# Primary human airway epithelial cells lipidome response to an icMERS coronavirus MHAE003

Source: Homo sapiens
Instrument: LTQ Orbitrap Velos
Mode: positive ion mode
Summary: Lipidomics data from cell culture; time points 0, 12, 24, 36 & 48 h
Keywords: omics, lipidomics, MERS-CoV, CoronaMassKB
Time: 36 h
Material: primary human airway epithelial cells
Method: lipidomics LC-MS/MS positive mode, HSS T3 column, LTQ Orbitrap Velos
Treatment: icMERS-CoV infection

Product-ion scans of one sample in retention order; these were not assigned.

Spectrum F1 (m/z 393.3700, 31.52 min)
Product m/z           Relative intensity
-------------------------------------------
149.0862              4
169.1967              11
191.2234              4
281.3489              100
281.9600              9
336.4111              2
337.3503              10
338.0654              3
376.3940              85
377.2873              3

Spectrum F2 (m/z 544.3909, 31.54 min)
Product m/z           Relative intensity
-------------------------------------------
106.9143              21
110.9700              21
140.1441              30
280.1447              24
342.0734              19
354.8511              24
401.2241              100
457.2843              65
461.9986              19
483.9146              20

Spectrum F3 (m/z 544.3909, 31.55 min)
Product m/z           Relative intensity
-------------------------------------------
457.4511              100
458.4059              9
486.5089              8
487.7371              11
488.5695              45
498.5491              7
509.2967              16
525.6260              15
526.6031              60
527.4537              15

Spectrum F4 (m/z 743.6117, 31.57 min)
Product m/z           Relative intensity
-------------------------------------------
322.3761              5
476.5358              40
477.5264              12
544.6244              15
545.6143              9
588.6990              16
589.6876              6
630.7466              55
631.6666              100
632.3346              5

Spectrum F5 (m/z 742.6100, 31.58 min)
Product m/z           Relative intensity
-------------------------------------------
98.0965               22
140.1069              25
322.2349              92
390.2973              22
476.3575              100
501.3654              20
544.4197              52
588.4828              22
630.4801              58
742.6054              40

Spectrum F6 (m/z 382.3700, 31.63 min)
Product m/z           Relative intensity
-------------------------------------------
124.1374              2
125.1434              2
296.3604              5
322.3647              5
326.3709              12
337.3603              4
355.2736              12
364.4385              100
365.3980              22

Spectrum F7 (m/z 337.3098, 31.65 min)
Product m/z           Relative intensity
-------------------------------------------
95.0856               31
97.1012               23
109.1012              39
111.1167              19
113.0596              16
123.1168              39
137.1323              28
151.1479              21
319.2979              14
337.3062              100

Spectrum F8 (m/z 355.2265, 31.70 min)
Product m/z           Relative intensity
-------------------------------------------
103.1356              59
104.1444              13
149.0132              10
161.1499              12
229.1986              100
230.0797              9
233.2435              11
267.2776              29
297.3618              21

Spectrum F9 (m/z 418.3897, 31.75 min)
Product m/z           Relative intensity
-------------------------------------------
95.0827               6
113.0968              27
125.0818              4
131.1033              100
163.1960              5
362.3227              63
372.3648              8
373.3298              6
399.6750              4
400.4614              46

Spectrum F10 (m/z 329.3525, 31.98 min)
Product m/z           Relative intensity
-------------------------------------------
137.0258              39
185.1978              29
189.9810              100
191.2288              32
244.2973              81
253.3087              71
265.0677              27
271.3317              28
295.2675              35
298.3467              59

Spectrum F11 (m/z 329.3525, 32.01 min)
Product m/z           Relative intensity
-------------------------------------------
131.1746              29
149.1566              24
175.1863              48
203.2134              100
217.2154              40
229.1996              16
245.2999              57
253.0180              52
259.2643              38
285.2745              28

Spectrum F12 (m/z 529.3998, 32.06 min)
Product m/z           Relative intensity
-------------------------------------------
417.5057              10
444.4956              6
469.6543              9
471.5192              21
473.4833              73
487.5236              6
493.6621              11
510.7077              22
511.5845              100
512.4227              25

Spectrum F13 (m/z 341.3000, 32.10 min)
Product m/z           Relative intensity
-------------------------------------------
97.1307               100
99.1082               11
109.1205              80
111.0989              70
123.1496              71
153.1886              12
165.1629              12
215.2574              10
228.2896              46
257.3250              13

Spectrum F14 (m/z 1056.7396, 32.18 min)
Product m/z           Relative intensity
-------------------------------------------
227.2798              100
227.9137              13
487.5462              3
531.6353              4
575.6226              2
619.6488              2
813.9033              4
1039.1228             4
1040.0302             24

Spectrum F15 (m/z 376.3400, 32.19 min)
Product m/z           Relative intensity
-------------------------------------------
151.0721              6
159.1740              6
182.8417              5
215.2606              6
265.2548              8
293.2520              34
306.3800              8
332.7235              5
358.4128              100
367.4279              5

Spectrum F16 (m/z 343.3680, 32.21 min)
Product m/z           Relative intensity
-------------------------------------------
187.1678              10
201.1667              17
205.2504              5
219.2515              9
233.2767              4
243.2338              100
261.3133              5
288.3340              4
326.3966              40
327.3551              23

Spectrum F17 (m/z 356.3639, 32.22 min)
Product m/z           Relative intensity
-------------------------------------------
149.1230              4
217.2696              3
231.2470              100
231.8755              9
235.2832              5
269.2038              5
328.4072              2
340.3713              10

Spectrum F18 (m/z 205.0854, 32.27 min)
Product m/z           Relative intensity
-------------------------------------------
131.0835              9
131.9626              16
137.1809              11
145.0672              12
146.9368              9
148.1310              9
150.0748              5
164.1995              15
170.1699              8
188.2344              100

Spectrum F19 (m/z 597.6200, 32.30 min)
Product m/z           Relative intensity
-------------------------------------------
299.3688              78
339.4049              13
523.4812              21
534.6479              25
537.5103              34
539.6858              16
541.5311              24
552.7649              14
579.7350              100
580.7679              35

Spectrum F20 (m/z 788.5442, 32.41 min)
Product m/z           Relative intensity
-------------------------------------------
184.1870              20
460.3908              4
603.7956              100
674.7208              5
675.8152              10
676.7930              6
754.8561              11
770.2058              6
770.8323              48
771.7745              6

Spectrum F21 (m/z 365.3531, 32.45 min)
Product m/z           Relative intensity
-------------------------------------------
123.1514              100
137.0795              30
155.1915              33
165.1870              41
253.2329              47
281.3260              48
283.7295              22
289.3501              71
291.3359              25
305.3200              29

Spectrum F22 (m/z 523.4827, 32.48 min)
Product m/z           Relative intensity
-------------------------------------------
463.5658              9
465.5458              45
467.5231              5
476.7629              5
477.6703              3
478.6632              3
487.5894              9
505.5039              81
506.5461              100
507.4528              4

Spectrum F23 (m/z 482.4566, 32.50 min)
Product m/z           Relative intensity
-------------------------------------------
422.4567              12
425.7866              11
426.6659              12
434.6796              7
435.6515              15
437.4763              51
446.5476              8
463.7160              20
464.5677              100
465.5132              87

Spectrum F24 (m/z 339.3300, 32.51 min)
Product m/z           Relative intensity
-------------------------------------------
137.1158              93
207.2310              100
255.3115              75
304.2528              90

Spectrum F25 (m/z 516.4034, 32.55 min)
Product m/z           Relative intensity
-------------------------------------------
345.4226              8
404.4751              23
456.4218              8
459.5595              11
460.4603              54
471.5495              100
481.4857              6
497.5889              24
498.5776              86
499.4584              25

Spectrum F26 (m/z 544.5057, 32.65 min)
Product m/z           Relative intensity
-------------------------------------------
140.1090              4
293.3580              3
431.5081              9
432.5303              100
433.4830              3
481.5285              2
487.4807              3
488.4300              16
526.6559              8
527.5438              3

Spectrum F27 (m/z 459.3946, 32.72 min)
Product m/z           Relative intensity
-------------------------------------------
132.1732              5
175.0827              9
401.4515              15
402.6969              10
403.3557              70
413.4872              5
417.4625              5
423.5189              9
441.4917              100
442.3946              20

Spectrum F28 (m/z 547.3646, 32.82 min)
Product m/z           Relative intensity
-------------------------------------------
473.6540              7
487.5533              10
489.5790              16
490.5717              8
491.5272              20
511.5956              8
515.5715              19
528.6188              26
529.6299              100
530.5815              16

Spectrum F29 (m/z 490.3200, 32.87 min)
Product m/z           Relative intensity
-------------------------------------------
223.9781              5
265.0624              4
266.0656              5
321.1250              27
322.1282              39
377.1876              35
378.1907              100
434.2525              12

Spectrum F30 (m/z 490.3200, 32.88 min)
Product m/z           Relative intensity
-------------------------------------------
377.2787              3
378.3235              8
433.4420              22
434.3692              100
472.5527              5
473.4832              16

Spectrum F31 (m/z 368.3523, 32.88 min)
Product m/z           Relative intensity
-------------------------------------------
95.0856               12
97.1012               6
109.1012              10
123.1169              6
126.0913              5
322.3467              9
323.3307              44
340.3574              100
350.3415              74
368.3576              67

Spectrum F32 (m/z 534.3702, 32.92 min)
Product m/z           Relative intensity
-------------------------------------------
138.1276              3
321.1251              5
377.1876              100
433.2497              100
489.3122              33

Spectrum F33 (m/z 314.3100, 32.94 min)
Product m/z           Relative intensity
-------------------------------------------
254.3041              4
272.1809              5
279.3212              3
295.3106              3
297.3510              100

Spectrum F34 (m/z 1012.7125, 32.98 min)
Product m/z           Relative intensity
-------------------------------------------
227.2615              100
227.9236              14
359.3699              5
487.4933              4
531.6438              3
575.6183              2
769.8148              3
995.1675              5
995.9894              20

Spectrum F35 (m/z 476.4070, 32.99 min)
Product m/z           Relative intensity
-------------------------------------------
235.2415              2
321.4002              17
347.4288              4
364.4161              100
419.4283              3
420.3818              8
430.7338              2
458.5320              17
459.4568              19

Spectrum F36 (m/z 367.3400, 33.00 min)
Product m/z           Relative intensity
-------------------------------------------
111.1331              25
133.1637              45
147.1191              65
149.1688              24
159.1891              100
161.1767              34
175.2107              20
199.2343              27
215.2604              24
227.2868              46

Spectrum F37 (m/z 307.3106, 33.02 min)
Product m/z           Relative intensity
-------------------------------------------
123.1153              23
155.9750              25
163.2015              78
167.0688              31
167.9961              15
243.1657              100
262.7312              37
280.3257              13
291.0449              23

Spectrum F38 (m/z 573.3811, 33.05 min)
Product m/z           Relative intensity
-------------------------------------------
485.7013              7
515.5458              37
516.6652              13
517.6093              11
528.7145              12
537.7672              12
541.6793              8
554.7040              47
555.6589              100
556.6555              16

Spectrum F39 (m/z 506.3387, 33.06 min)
Product m/z           Relative intensity
-------------------------------------------
394.4858              30
448.4708              28
449.7814              20
450.4912              22
464.4178              28
471.5112              45
474.4596              20
487.7776              31
489.5465              100
497.5647              26

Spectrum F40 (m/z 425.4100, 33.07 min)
Product m/z           Relative intensity
-------------------------------------------
123.1208              29
138.1603              60
156.1832              88
271.3336              10
369.3749              63
378.8048              12
384.3579              100
393.4759              12
394.6971              8
397.4619              19

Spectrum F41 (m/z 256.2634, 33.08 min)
Product m/z           Relative intensity
-------------------------------------------
83.1081               5
124.1323              5
151.8266              4
154.1186              5
196.2107              34
197.1999              3
211.1741              3
238.2842              100
239.2015              22
240.0098              3

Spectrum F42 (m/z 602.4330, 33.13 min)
Product m/z           Relative intensity
-------------------------------------------
489.5619              17
490.5681              7
503.6585              10
515.4428              100
539.5585              6
545.8105              7
546.6279              11
583.6940              18
584.6752              70
585.6029              23

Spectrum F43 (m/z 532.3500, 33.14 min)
Product m/z           Relative intensity
-------------------------------------------
406.4652              18
419.5143              12
420.4920              17
475.4961              31
476.4249              100
489.5296              49
496.7631              24
504.5331              18
513.6764              44
515.5946              46

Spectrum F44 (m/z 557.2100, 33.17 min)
Product m/z           Relative intensity
-------------------------------------------
340.0777              13
438.4658              6
499.5956              5
500.4767              12
501.5174              15
511.4900              5
521.7585              4
538.6042              30
539.7457              84
540.3821              100

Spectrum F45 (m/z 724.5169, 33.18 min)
Product m/z           Relative intensity
-------------------------------------------
199.2242              6
210.2248              100
210.9417              12
599.8250              6
625.7325              20
626.7258              12
630.7461              40
705.8351              9
706.7284              15
707.6321              6

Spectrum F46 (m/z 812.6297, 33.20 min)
Product m/z           Relative intensity
-------------------------------------------
110.0215              4
120.9661              17
146.9823              3
184.0731              64
207.9978              100
299.3111              2
605.5483              24
627.5325              8
629.4708              8
753.4653              4

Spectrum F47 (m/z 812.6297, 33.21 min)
Product m/z           Relative intensity
-------------------------------------------
208.0739              22
515.5023              100
605.7574              24
627.7448              40
671.7732              12
714.8444              13
725.7148              34
753.7203              47
778.7562              9
794.7375              34

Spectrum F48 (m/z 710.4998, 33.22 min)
Product m/z           Relative intensity
-------------------------------------------
195.1255              100
569.7426              36
649.7172              16
650.6982              31
651.6300              22
652.7372              28
674.8331              15
691.8293              44
692.7919              79
693.7577              15

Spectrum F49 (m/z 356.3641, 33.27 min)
Product m/z           Relative intensity
-------------------------------------------
90.0503               5
149.1945              5
231.2793              57
245.2435              9
273.2841              90
299.3659              4
301.3196              41
302.1198              5
339.4172              100
340.3423              21

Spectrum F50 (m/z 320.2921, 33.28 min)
Product m/z           Relative intensity
-------------------------------------------
139.1492              31
193.2007              35
194.2216              25
210.0510              28
234.2034              34
265.1769              100
274.3304              41
275.0852              31
279.0786              35
307.6787              52

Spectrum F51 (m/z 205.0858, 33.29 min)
Product m/z           Relative intensity
-------------------------------------------
123.1077              8
131.0552              13
145.1335              24
146.0411              12
149.1320              71
161.1923              22
163.1033              75
164.0473              10
177.1469              31
187.2404              100

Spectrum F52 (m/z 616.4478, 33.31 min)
Product m/z           Relative intensity
-------------------------------------------
503.5860              72
504.5646              30
515.5471              46
516.5268              33
517.5586              100
518.6699              35
529.5690              41
597.7855              39
598.7052              71
599.6817              30

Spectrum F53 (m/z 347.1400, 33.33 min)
Product m/z           Relative intensity
-------------------------------------------
151.1422              2
218.1866              3
291.1812              100
291.9842              2
329.3534              14

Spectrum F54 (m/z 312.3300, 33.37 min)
Product m/z           Relative intensity
-------------------------------------------
85.9470               73
140.0670              79
143.0297              83
150.1956              92
186.8321              86
202.0368              58
254.3057              100
268.7733              94

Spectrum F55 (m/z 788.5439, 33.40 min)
Product m/z           Relative intensity
-------------------------------------------
184.1301              22
603.7400              100
674.7374              6
675.8809              9
676.7875              6
752.7148              8
754.8713              20
769.8248              5
770.7466              79
771.8613              8

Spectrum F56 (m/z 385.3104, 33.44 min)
Product m/z           Relative intensity
-------------------------------------------
189.2058              12
217.2087              100
218.0966              8

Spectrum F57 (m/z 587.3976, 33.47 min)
Product m/z           Relative intensity
-------------------------------------------
524.7170              13
527.5945              23
529.7299              28
530.6302              14
531.5639              37
550.9748              11
551.6587              13
568.8394              27
569.7221              100
570.7192              16

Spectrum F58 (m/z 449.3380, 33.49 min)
Product m/z           Relative intensity
-------------------------------------------
137.1586              11
151.1591              26
165.2158              24
181.2330              15
327.3853              20
337.4088              26
364.4434              15
393.4427              100
403.6603              39
419.6684              20

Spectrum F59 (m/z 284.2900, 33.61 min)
Product m/z           Relative intensity
-------------------------------------------
181.2258              7
223.1032              9
225.2762              12
229.1532              7
238.2803              7
241.2991              11
242.3058              20
248.3033              29
249.3040              13
266.3179              100

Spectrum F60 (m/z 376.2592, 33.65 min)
Product m/z           Relative intensity
-------------------------------------------
207.2638              28
223.1342              31
293.3227              100
294.1339              19
313.3613              20
316.3721              43
334.3975              25
341.3569              26
359.4199              81

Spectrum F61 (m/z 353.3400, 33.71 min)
Product m/z           Relative intensity
-------------------------------------------
95.0855               41
97.1011               40
109.1011              70
111.1167              35
123.1168              41
137.1323              23
149.1323              34
151.1478              25
297.1843              20
353.3370              100

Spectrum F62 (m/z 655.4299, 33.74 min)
Product m/z           Relative intensity
-------------------------------------------
515.5188              17
573.6573              14
595.7321              39
597.5523              42
598.7701              35
599.5850              57
609.8785              19
636.8661              47
637.6876              100
638.7282              52

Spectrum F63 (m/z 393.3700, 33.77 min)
Product m/z           Relative intensity
-------------------------------------------
123.1589              10
149.0652              21
150.0787              14
151.1626              18
263.2448              11
280.2679              18
281.2794              25
336.4094              9
337.3753              11
376.3976              100

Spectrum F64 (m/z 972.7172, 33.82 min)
Product m/z           Relative intensity
-------------------------------------------
227.2754              100
228.2684              6
271.2487              7
359.3442              8
955.0902              5
955.9742              11

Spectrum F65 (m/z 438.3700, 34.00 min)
Product m/z           Relative intensity
-------------------------------------------
312.3292              2
326.3791              3
353.2247              3
381.4153              4
385.6625              2
392.4064              30
393.4043              100
394.4036              5
420.5111              97
421.4638              32

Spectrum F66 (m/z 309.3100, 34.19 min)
Product m/z           Relative intensity
-------------------------------------------
85.1073               8
111.1496              18
123.1316              37
151.1563              28
207.2027              16
225.2683              8
251.2198              9
252.2555              6
291.3506              100
292.0512              5

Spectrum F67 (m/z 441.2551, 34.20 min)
Product m/z           Relative intensity
-------------------------------------------
315.3035              5
329.3374              3
339.3471              5
367.4438              2
385.3566              100
386.1744              3
395.4417              21
423.5197              20
424.5186              14

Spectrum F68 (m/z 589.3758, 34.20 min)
Product m/z           Relative intensity
-------------------------------------------
181.8763              7
198.0393              8
335.2184              21
359.1838              8
361.2525              7
396.9756              7
435.3828              8
526.4005              15
530.4309              100
531.4340              19

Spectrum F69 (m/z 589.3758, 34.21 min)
Product m/z           Relative intensity
-------------------------------------------
477.5432              12
526.6088              28
529.6365              27
530.6132              98
531.5823              29
532.5987              16
543.5974              14
544.6203              34
570.7736              20
571.6935              100

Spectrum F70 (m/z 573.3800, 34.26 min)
Product m/z           Relative intensity
-------------------------------------------
286.3531              5
513.5787              6
515.5969              6
516.6052              4
517.4210              17
530.6088              3
531.5366              8
554.8476              18
555.5546              100
556.4066              5

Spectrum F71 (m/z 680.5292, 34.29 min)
Product m/z           Relative intensity
-------------------------------------------
199.2375              100
595.5464              4
599.7706              4
617.7702              5
620.8389              5
622.8365              6
624.6023              6
635.5676              5
662.5869              22
663.6576              24

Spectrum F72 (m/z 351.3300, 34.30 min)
Product m/z           Relative intensity
-------------------------------------------
109.1140              62
123.1577              62
151.1838              84
165.2064              100
207.2636              70
225.1858              90
239.2651              80
253.2890              79
295.3677              82
320.3843              80

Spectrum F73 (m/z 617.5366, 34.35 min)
Product m/z           Relative intensity
-------------------------------------------
109.1009              4
119.0847              3
123.1170              5
140.1438              3
142.9009              3
292.2049              4
293.6819              3
335.2193              19
363.1730              6
530.4301              100

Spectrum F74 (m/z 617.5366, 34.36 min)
Product m/z           Relative intensity
-------------------------------------------
475.4894              6
505.6975              7
530.6692              100
557.6517              4
559.6570              8
561.6008              11
572.7489              6
598.8401              4
599.6674              47
600.6434              13

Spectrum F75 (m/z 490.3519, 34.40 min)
Product m/z           Relative intensity
-------------------------------------------
273.2452              24
305.3075              4
329.3773              6
406.4680              3
434.3743              7
445.4896              4
455.5021              17
471.6701              12
472.7480              47
473.5424              100

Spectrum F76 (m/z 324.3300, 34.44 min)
Product m/z           Relative intensity
-------------------------------------------
74.1018               32
125.1222              36
156.1567              19
240.2077              72
254.2785              29
264.3060              100
265.2904              65
269.2352              21
278.3228              26
307.3840              49

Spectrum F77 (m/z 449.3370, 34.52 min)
Product m/z           Relative intensity
-------------------------------------------
191.2142              10
229.2642              13
293.3643              10
335.3133              10
376.4544              16
379.4660              14
388.4013              11
393.4826              100
407.4772              21
433.3209              10

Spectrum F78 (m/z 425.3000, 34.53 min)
Product m/z           Relative intensity
-------------------------------------------
100.1055              10
140.1856              25
141.1644              13
156.1857              10
219.2509              6
313.3060              8
339.3735              3
341.3237              24
369.4233              100
370.2309              5

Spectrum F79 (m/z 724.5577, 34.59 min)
Product m/z           Relative intensity
-------------------------------------------
100.1117              6
116.9677              8
120.9661              6
184.0733              18
195.0359              22
357.2029              6
518.4030              17
604.5461              4
630.5284              100
639.4479              4

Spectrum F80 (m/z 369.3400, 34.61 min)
Product m/z           Relative intensity
-------------------------------------------
95.0857               6
149.0596              100
243.1742              17
245.1538              9
257.1171              6
313.1797              20
324.3260              71
326.3414              11
350.3413              11
351.3438              24

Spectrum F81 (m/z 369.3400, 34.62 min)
Product m/z           Relative intensity
-------------------------------------------
139.1498              3
149.0710              30
203.1977              3
242.2855              3
243.2597              100
244.2209              4
295.3620              6
297.1461              11
313.3845              50
325.2429              4

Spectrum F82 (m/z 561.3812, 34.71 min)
Product m/z           Relative intensity
-------------------------------------------
449.7206              9
501.6862              19
504.5909              15
505.4974              22
515.5972              14
516.5690              25
525.4305              11
542.6480              35
543.6563              100
544.6591              10

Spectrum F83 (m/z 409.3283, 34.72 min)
Product m/z           Relative intensity
-------------------------------------------
97.1099               19
112.1313              9
123.1505              100
124.0571              17
125.1695              11
185.2191              25
307.3268              9
354.2503              51
362.8815              12
363.6731              20

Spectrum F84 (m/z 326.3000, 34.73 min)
Product m/z           Relative intensity
-------------------------------------------
83.1194               65
88.0794               62
95.1110               39
140.1432              48
229.1878              23
266.1653              100
269.2557              31
283.7051              32
291.2136              16
309.3788              42

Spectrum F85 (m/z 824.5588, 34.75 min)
Product m/z           Relative intensity
-------------------------------------------
639.7711              71
701.7014              14
712.8615              19
726.4243              15
737.7399              14
764.6094              11
765.6929              30
781.7721              18
806.8135              100
807.8389              24

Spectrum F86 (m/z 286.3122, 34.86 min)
Product m/z           Relative intensity
-------------------------------------------
111.1477              35
127.8904              24
139.1659              29
148.1888              32
177.1144              100
201.2007              30
202.2272              23
223.1434              23
226.2340              69
257.2365              23

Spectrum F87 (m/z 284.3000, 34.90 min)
Product m/z           Relative intensity
-------------------------------------------
170.0856              10
193.7921              8
224.2473              29
226.2421              24
226.9725              7
238.2957              16
248.3104              47
249.3150              18
267.2522              100
267.8856              11

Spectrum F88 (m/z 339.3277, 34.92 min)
Product m/z           Relative intensity
-------------------------------------------
111.1511              43
113.1076              27
121.1432              34
135.1202              40
185.2328              58
217.0431              24
227.2787              67
266.7173              27
304.2673              30
322.6868              100

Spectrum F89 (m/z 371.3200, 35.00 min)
Product m/z           Relative intensity
-------------------------------------------
129.0575              25
147.0640              19
203.2223              4
241.2274              27
259.2097              100
315.3848              3
329.3344              34
335.3988              23
352.4065              10
353.4289              90

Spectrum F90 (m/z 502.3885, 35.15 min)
Product m/z           Relative intensity
-------------------------------------------
445.4435              4
446.4073              5
483.6880              3
484.7515              11
485.4888              100
486.1184              4

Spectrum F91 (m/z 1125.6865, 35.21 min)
Product m/z           Relative intensity
-------------------------------------------
787.7274              45
888.2145              61
940.6338              40
941.7704              42
963.6942              42
998.0029              51
1014.2356             38
1065.9514             38
1108.0188             100
1109.1208             62

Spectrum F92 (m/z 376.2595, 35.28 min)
Product m/z           Relative intensity
-------------------------------------------
264.2731              12
278.7124              13
288.6805              11
293.3072              100
317.6942              10
320.3811              43
341.8805              17
357.6652              61

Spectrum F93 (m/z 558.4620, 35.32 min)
Product m/z           Relative intensity
-------------------------------------------
304.3401              2
446.4799              6
495.5309              5
500.6898              4
501.5875              3
502.5387              9
522.9019              3
539.7555              5
540.6652              100
541.5656              23

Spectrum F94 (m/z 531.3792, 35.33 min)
Product m/z           Relative intensity
-------------------------------------------
227.0827              8
269.0940              5
321.1253              7
325.1562              2
363.1352              7
377.1874              100
419.1977              73
433.2495              65
475.2595              39
489.3130              9

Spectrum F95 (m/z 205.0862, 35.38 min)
Product m/z           Relative intensity
-------------------------------------------
97.0933               5
109.1270              8
111.0419              7
121.1114              16
135.1793              71
147.1576              28
149.1215              100
149.9903              10
164.1728              5
188.1957              26

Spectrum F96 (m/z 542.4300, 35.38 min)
Product m/z           Relative intensity
-------------------------------------------
123.1168              43
124.1201              22
283.2630              5
284.2660              7
300.2894              4
301.2930              8
340.3211              45
341.3241              91
342.3271              57
542.4304              100

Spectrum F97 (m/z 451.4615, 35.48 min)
Product m/z           Relative intensity
-------------------------------------------
140.1367              100
394.6733              2
395.4129              5

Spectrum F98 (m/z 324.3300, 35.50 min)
Product m/z           Relative intensity
-------------------------------------------
86.1079               44
109.0562              31
111.1338              34
196.9131              15
198.2524              63
209.1548              22
212.2465              68
225.2529              15
241.1995              18
279.2187              100

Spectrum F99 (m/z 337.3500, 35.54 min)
Product m/z           Relative intensity
-------------------------------------------
97.1295               3
109.1146              4
111.1081              5
123.1030              6
137.1685              4
151.1429              7
193.1957              5
281.3467              3
319.3867              100
320.3812              4

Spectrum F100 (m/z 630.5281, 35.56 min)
Product m/z           Relative intensity
-------------------------------------------
432.5061              3
475.5367              6
517.6021              10
518.5955              100
519.4848              4
544.6588              4
615.7678              2
